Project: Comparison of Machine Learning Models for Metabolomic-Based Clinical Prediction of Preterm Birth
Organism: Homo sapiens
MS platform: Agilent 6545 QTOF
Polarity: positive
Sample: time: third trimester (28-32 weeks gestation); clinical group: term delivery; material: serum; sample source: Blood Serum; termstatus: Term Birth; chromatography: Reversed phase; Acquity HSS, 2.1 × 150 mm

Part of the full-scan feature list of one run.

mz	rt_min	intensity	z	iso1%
637.411	7.59	1.7e3	1	37
725.463	7.59	1.6e3	-	-
594.357	7.60	1.0e3	-	-
239.125	7.61	2.6e3	-	-
405.250	7.61	1.9e3	1	24
91.054	7.61	9.9e2	-	-
136.059	7.61	1.1e3	-	-
148.562	7.61	8.8e2	-	-
593.385	7.62	9.7e2	-	-
289.176	7.62	2.0e3	1	19
301.139	7.62	1.1e3	-	-
185.154	7.63	1.2e3	-	-
288.289	7.64	1.4e3	-	-
367.171	7.65	1.5e3	-	-
409.218	7.65	4.3e3	1	21
335.182	7.65	3.3e3	1	21
421.181	7.65	2.9e3	1	18
172.169	7.65	1.2e3	-	-
505.333	7.66	5.7e3	1	28
68.993	7.66	2.1e3	-	-
244.263	7.66	1.7e3	1	21
231.096	7.66	1.6e3	-	-
133.557	7.66	2.2e3	-	-
286.143	7.67	6.4e3	1	17
249.109	7.67	1.4e3	-	-
132.003	7.67	2.6e3	-	-
198.149	7.67	1.0e3	-	-
98.096	7.68	6.8e3	1	6
277.140	7.68	3.3e3	1	21
469.268	7.69	8.9e2	2	54
315.215	7.70	3.3e3	1	16
206.117	7.70	1.2e3	-	-
447.254	7.70	9.7e2	-	-
203.104	7.70	2.3e3	1	14
285.167	7.70	1.3e3	-	-
240.231	7.71	2.3e3	-	-
365.275	7.71	1.9e3	1	18
181.122	7.71	1.7e3	-	-
289.141	7.71	1.7e3	1	20
519.292	7.71	1.8e3	1	31
285.257	7.72	7.3e3	1	19
541.272	7.72	9.2e2	-	-
228.195	7.72	5.5e3	1	13
231.062	7.72	3.9e3	1	10
253.140	7.72	2.2e3	1	14
268.188	7.72	1.9e3	-	-
395.202	7.72	1.3e3	1	23
288.645	7.72	1.0e3	-	-
297.130	7.73	2.2e3	1	15
163.038	7.73	1.4e3	-	-
304.283	7.73	4.6e3	1	14
237.145	7.74	3.2e3	1	13
263.124	7.74	8.7e2	-	-
407.202	7.75	7.5e3	-	-
423.197	7.75	2.2e3	1	19
397.182	7.75	2.1e3	1	17
287.171	7.75	9.5e2	-	-
289.200	7.76	1.8e3	-	-
302.267	7.76	1.1e3	-	-
180.102	7.76	1.0e3	-	-
441.208	7.77	2.3e3	1	26
329.193	7.77	1.3e3	-	-
363.212	7.79	1.0e3	1	29
289.104	7.80	9.5e2	-	-
281.172	7.81	3.0e3	1	15
263.161	7.82	4.8e3	-	-
485.235	7.82	9.3e2	-	-
172.169	7.82	2.3e3	-	-
244.262	7.82	2.1e3	1	17
235.130	7.82	1.8e3	1	17
283.151	7.82	1.5e3	-	-
339.176	7.83	1.8e3	1	21
334.154	7.83	2.1e3	1	28
255.065	7.83	1.9e3	-	-
313.161	7.83	1.3e3	1	31
356.135	7.83	1.1e3	-	-
405.187	7.84	2.8e3	1	20
214.252	7.84	9.1e2	-	-
180.136	7.85	3.4e3	-	-
304.283	7.85	2.4e3	1	22
119.067	7.85	1.0e3	-	-
391.208	7.86	2.1e3	1	22
253.176	7.86	1.4e3	-	-
209.114	7.86	1.1e3	-	-
228.268	7.86	7.1e3	1	14
128.951	7.86	2.2e3	-	-
247.166	7.87	1.7e3	1	16
250.114	7.87	1.5e3	-	-
623.389	7.87	1.5e3	1	29
393.187	7.87	1.5e3	1	26
178.159	7.87	1.3e3	-	-
286.272	7.87	1.3e3	-	-
369.225	7.87	1.1e3	-	-
601.866	7.87	9.7e2	2	39
351.214	7.87	9.3e2	-	-
251.124	7.87	2.4e3	-	-
200.164	7.87	1.1e3	-	-
411.197	7.88	8.9e2	-	-
385.236	7.88	1.3e3	1	28
377.192	7.88	1.0e3	-	-
535.337	7.89	3.7e3	1	23
557.338	7.89	2.4e3	1	21
579.363	7.89	2.4e3	-	-
579.853	7.89	1.2e3	-	-
442.335	7.89	9.4e2	-	-
125.986	7.89	3.6e3	-	-
601.365	7.89	1.5e3	-	-
535.827	7.89	1.4e3	-	-
262.177	7.89	9.5e2	-	-
337.161	7.90	1.6e3	-	-
403.265	7.91	7.2e3	1	17
513.814	7.91	1.5e3	-	-
488.822	7.91	1.1e3	-	-
510.835	7.91	1.1e3	2	51
89.507	7.91	2.5e3	-	-
320.182	7.91	1.8e3	-	-
557.840	7.91	1.3e3	-	-
322.200	7.92	2.9e3	1	20
448.294	7.92	1.1e3	-	-
486.361	7.92	8.8e2	-	-
491.313	7.92	5.5e3	1	20
367.171	7.92	3.9e3	1	18
513.312	7.93	2.8e3	-	-
295.150	7.93	1.8e3	1	16
142.976	7.93	1.1e3	-	-
147.030	7.94	1.2e3	-	-
315.213	7.94	4.0e3	1	16
633.253	7.94	2.9e3	1	32
302.267	7.94	2.1e3	1	23
309.166	7.94	1.7e3	1	23
150.513	7.94	1.7e3	-	-
236.074	7.94	1.5e3	-	-
345.202	7.94	1.2e3	-	-
447.289	7.95	6.7e3	-	-
180.963	7.95	2.7e3	-	-
129.001	7.95	2.1e3	-	-
328.151	7.95	1.9e3	-	-
258.534	7.96	6.9e3	2	34
219.047	7.96	4.8e3	1	11
302.999	7.96	3.7e3	1	15
469.286	7.96	3.2e3	2	48
347.040	7.96	2.6e3	2	42
491.801	7.96	1.5e3	-	-
180.011	7.96	1.5e3	-	-
162.038	7.96	1.4e3	2	32
238.020	7.96	7.5e3	2	24
150.016	7.96	4.6e3	-	-
359.239	7.96	4.1e3	-	-
179.013	7.96	3.0e3	2	29
459.067	7.96	1.2e3	1	28
321.166	7.97	7.2e3	1	14
178.013	7.97	3.2e3	-	-
158.519	7.97	1.6e3	-	-
171.027	7.97	1.1e3	-	-
175.024	7.97	1.0e3	-	-
224.073	7.97	6.4e3	1	11
367.211	7.98	4.0e3	1	18
270.205	7.98	2.8e3	-	-
321.107	7.98	1.1e3	2	36
385.221	7.98	5.9e3	1	20
286.273	7.98	3.2e3	1	17
413.137	7.98	9.7e2	-	-
466.808	7.98	9.1e2	-	-
471.365	7.99	2.5e3	1	26
449.383	7.99	2.1e3	1	24
447.775	7.99	1.3e3	-	-
402.247	7.99	1.1e3	-	-
212.088	7.99	2.2e3	2	19
379.207	7.99	1.8e3	1	21
423.177	7.99	1.0e3	-	-
379.135	7.99	9.5e2	-	-
172.169	8.01	6.2e3	1	10
249.205	8.01	1.2e3	-	-
425.260	8.01	2.7e3	2	44
205.120	8.01	1.7e3	-	-
405.187	8.01	8.9e2	-	-
294.203	8.02	1.3e3	-	-
277.140	8.02	7.3e3	1	12
273.145	8.03	1.5e3	-	-
249.145	8.03	3.4e3	-	-
251.161	8.03	2.4e3	-	-
255.158	8.03	1.8e3	-	-
369.187	8.05	9.0e2	-	-
225.148	8.06	1.4e3	-	-
247.129	8.07	2.4e3	1	15
101.950	8.07	1.5e3	-	-
381.233	8.07	9.3e2	-	-
358.294	8.08	2.4e3	1	22
332.182	8.08	2.4e3	-	-
84.960	8.08	2.3e3	-	-
269.146	8.08	1.1e3	-	-
223.130	8.08	1.0e3	-	-
289.140	8.09	2.9e3	1	16
209.153	8.09	2.0e3	-	-
353.192	8.10	2.5e3	1	17
261.109	8.10	1.3e3	-	-
307.187	8.10	3.2e3	1	23
311.182	8.11	1.5e3	-	-
461.270	8.11	8.9e2	-	-
425.176	8.12	9.4e2	-	-
